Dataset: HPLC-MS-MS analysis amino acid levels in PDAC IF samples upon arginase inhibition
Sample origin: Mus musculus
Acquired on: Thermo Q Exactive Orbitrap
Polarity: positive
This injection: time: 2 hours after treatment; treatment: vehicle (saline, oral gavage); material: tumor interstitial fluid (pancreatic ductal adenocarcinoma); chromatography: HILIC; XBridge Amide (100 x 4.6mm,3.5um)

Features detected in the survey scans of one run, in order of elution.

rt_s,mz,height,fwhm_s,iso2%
374,197.960,4.0e4,19,-
374,214.963,3.8e4,20,-
374,223.052,3.7e4,13,-
374,142.123,3.6e4,35,-
374,316.920,3.3e4,13,-
374,242.284,3.2e4,19,-
375,237.979,8.8e5,26,9
375,145.097,6.1e5,9,-
375,128.070,6.0e5,10,-
375,196.952,3.5e5,23,-
375,188.014,2.0e5,11,-
375,202.969,1.9e5,9,-
375,339.017,1.7e5,17,-
375,208.111,1.4e5,7,-
375,316.234,1.2e5,6,-
375,98.975,9.0e4,53,-
375,410.337,7.6e4,6,-
375,111.044,6.2e4,10,-
375,371.100,4.1e4,11,-
375,238.987,4.1e4,13,-
375,256.973,4.0e4,13,-
377,81.988,3.0e5,59,-
377,163.133,2.3e5,22,-
377,333.144,2.0e5,11,-
377,393.247,8.6e4,7,-
377,139.123,8.3e4,11,-
377,301.118,7.6e4,11,-
377,409.220,7.2e4,9,-
377,83.058,6.0e4,38,-
377,206.154,4.0e4,6,-
377,245.042,3.6e4,20,-
377,181.015,3.4e4,22,-
378,426.321,4.3e5,7,-
378,380.255,3.4e5,9,-
378,478.196,2.2e5,10,-
378,217.016,1.6e5,14,-
378,172.040,1.3e5,11,-
378,296.137,9.3e4,9,-
378,382.271,8.5e4,10,-
378,186.054,7.6e4,17,-
378,232.940,7.3e4,16,-
378,280.163,6.4e4,7,-
378,180.159,6.2e4,20,-
378,384.394,4.0e4,10,-
378,394.342,3.4e4,7,-
380,154.097,2.9e5,9,-
380,262.106,1.4e5,6,-
380,244.249,7.7e4,13,-
380,288.178,6.7e4,9,-
380,113.071,5.7e4,26,-
380,111.039,4.8e4,6,-
380,301.104,3.7e4,6,-
380,330.227,3.5e4,7,-
380,208.896,3.3e4,12,-
381,379.127,3.4e5,9,-
381,319.163,2.9e5,6,-
381,154.215,1.3e5,28,-
381,170.092,1.1e5,9,-
381,321.159,1.0e5,6,-
381,122.547,8.1e4,9,-
381,175.990,7.2e4,14,-
381,153.066,6.5e4,16,-
381,417.084,5.3e4,9,-
381,266.151,4.8e4,30,-
381,140.082,4.7e4,16,-
381,222.042,4.6e4,14,-
381,249.922,4.3e4,13,-
381,497.478,4.3e4,25,-
381,179.008,4.2e4,7,-
381,235.119,4.2e4,7,-
381,82.026,4.2e4,33,-
381,156.113,3.6e4,32,-
381,304.248,3.3e4,6,-
383,130.543,9.4e5,7,-
383,109.532,3.5e5,9,-
383,236.022,3.0e5,12,-
383,121.072,2.7e5,7,-
383,139.018,2.5e5,30,-
383,100.526,2.4e5,9,-
383,102.034,2.2e5,9,-
383,119.035,2.2e5,7,-
383,132.050,2.1e5,9,-
383,181.039,2.1e5,10,-
383,100.029,1.8e5,9,-
383,110.029,1.6e5,9,-
383,194.995,1.6e5,13,-
383,140.045,1.4e5,7,-
383,396.154,1.4e5,7,-
383,91.023,1.3e5,7,-
383,112.038,1.2e5,6,-
383,204.027,1.2e5,16,-
383,141.553,1.1e5,7,-
383,239.050,1.0e5,14,-
383,121.541,1.0e5,7,-
383,98.995,1.0e5,10,-
383,238.019,9.9e4,13,-
383,122.554,9.3e4,6,-
383,213.063,8.2e4,6,-
383,190.144,7.5e4,10,-
383,62.037,7.2e4,10,-
